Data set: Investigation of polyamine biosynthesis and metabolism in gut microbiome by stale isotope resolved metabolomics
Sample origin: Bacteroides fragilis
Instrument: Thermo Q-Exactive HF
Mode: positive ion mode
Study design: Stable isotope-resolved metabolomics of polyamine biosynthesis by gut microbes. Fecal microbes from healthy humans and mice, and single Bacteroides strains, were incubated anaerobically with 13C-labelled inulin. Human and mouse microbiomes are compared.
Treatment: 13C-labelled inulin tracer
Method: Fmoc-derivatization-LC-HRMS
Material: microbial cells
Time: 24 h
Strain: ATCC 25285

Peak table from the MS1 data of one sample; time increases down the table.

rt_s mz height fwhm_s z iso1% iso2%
789 254.1904 7.9e5 11 1 22 -
790 118.0865 1.5e6 11 - - -
790 123.0793 7.0e6 3 1 8 -
790 85.0402 2.1e6 5 - - -
790 82.0532 2.0e6 3 - - -
790 179.0927 1.1e6 6 - - -
791 555.5541 7.8e5 13 - - -
792 413.3261 6.2e6 10 1 26 -
792 98.5125 4.4e6 74 - - -
792 110.0204 2.4e6 26 - - -
792 431.3368 1.4e6 10 1 28 -
792 448.3633 1.3e6 12 1 27 -
792 357.2999 2.0e6 19 - - -
792 112.0183 1.2e6 19 - - -
793 139.9880 1.8e6 57 - - -
795 85.0766 7.0e6 3 - - -
797 545.2437 5.0e6 10 1 40 -
797 567.2256 1.4e6 9 1 43 -
798 149.0234 8.0e6 4 - - -
798 83.0610 7.1e6 6 - - -
798 111.0920 2.8e6 3 - - -
798 122.0715 2.2e6 8 - - -
798 163.0979 2.1e6 8 1 9 -
798 140.0819 1.6e6 10 - - -
798 110.0716 4.4e6 10 - - -
800 265.2526 5.8e6 10 - - -
800 511.5201 1.2e6 7 - - -
800 83.0610 7.4e6 2 - - -
800 81.0453 2.3e6 5 - - -
800 99.0557 1.5e6 5 - - -
800 85.0402 1.4e6 8 - - -
800 365.2663 1.4e6 9 1 30 -
800 892.5613 1.3e6 7 1 55 20
801 732.5619 2.9e6 10 1 40 -
801 297.2896 2.3e6 10 1 32 -
801 98.0718 1.1e6 13 - - -
801 659.2871 1.1e6 8 1 39 -
801 654.3317 6.2e6 11 1 38 10
801 313.2736 3.7e6 9 1 22 -
801 111.0920 2.9e6 14 - - -
801 331.2843 2.8e6 9 1 20 -
801 680.3475 1.9e6 5 1 36 -
801 266.2558 1.1e6 10 - - -
802 85.0766 8.6e6 8 1 5 -
802 83.0610 7.6e6 5 1 5 -
802 696.3421 9.5e5 9 1 55 -
804 255.2318 9.1e5 9 - - -
804 531.2742 3.5e6 8 1 38 7
806 255.2681 1.0e6 10 - - -
808 98.5125 2.6e6 11 - - -
808 374.1540 1.9e6 10 - - -
808 112.0182 9.4e5 10 - - -
808 418.1437 4.5e6 11 1 29 -
808 196.0757 3.7e6 10 1 14 -
809 85.0766 6.7e6 4 - - -
809 240.0655 1.6e6 10 - - -
811 121.0286 3.2e6 7 - - -
811 123.0793 8.4e6 4 - - -
811 163.0978 3.0e6 2 - - -
812 81.0453 3.8e6 4 - - -
812 82.0531 3.2e6 5 - - -
812 99.0557 2.5e6 4 - - -
813 418.7459 1.0e6 17 2 52 -
814 130.1592 3.3e6 39 1 9 -
814 615.3833 2.0e6 15 1 36 -
814 304.8708 1.6e6 4 - - -
814 391.2365 9.8e5 6 - - -
814 680.4801 7.8e5 37 - - -
815 436.3422 4.0e6 26 1 33 6
815 82.9899 1.2e6 9 - - -
816 615.8829 1.2e6 15 2 60 -
817 85.0766 7.5e6 7 - - -
818 97.8193 2.2e6 21 - - -
818 99.0558 1.8e6 7 - - -
818 390.3003 1.4e6 10 - - -
818 391.7237 1.4e6 5 - - -
818 605.3966 8.9e5 9 2 98 -
818 282.5488 8.5e5 4 - - -
818 454.2928 8.0e5 18 - - -
818 614.3835 4.7e6 12 2 55 -
818 613.3826 3.7e6 15 2 79 -
818 819.5167 1.0e6 3 - - -
818 352.2272 8.3e5 8 - - -
819 563.5510 5.8e6 8 - - -
819 391.2602 4.0e6 15 1 19 -
819 266.2559 1.9e6 9 - - -
819 121.0286 6.2e6 11 - - -
819 113.1328 6.1e6 19 1 10 -
819 391.2453 1.8e6 15 - - -
819 392.2573 1.3e6 17 - - -
819 82.5332 1.1e6 12 - - -
819 280.2635 1.1e6 7 - - -
819 128.0820 1.0e6 35 - - -
819 298.2741 7.8e5 10 - - -
820 304.8690 1.9e6 5 - - -
821 564.5543 2.7e6 7 - - -
821 583.3830 1.2e6 8 2 60 -
822 265.2526 8.6e6 9 - - -
822 261.1486 7.5e6 20 1 17 -
822 476.3582 5.6e6 11 1 31 -
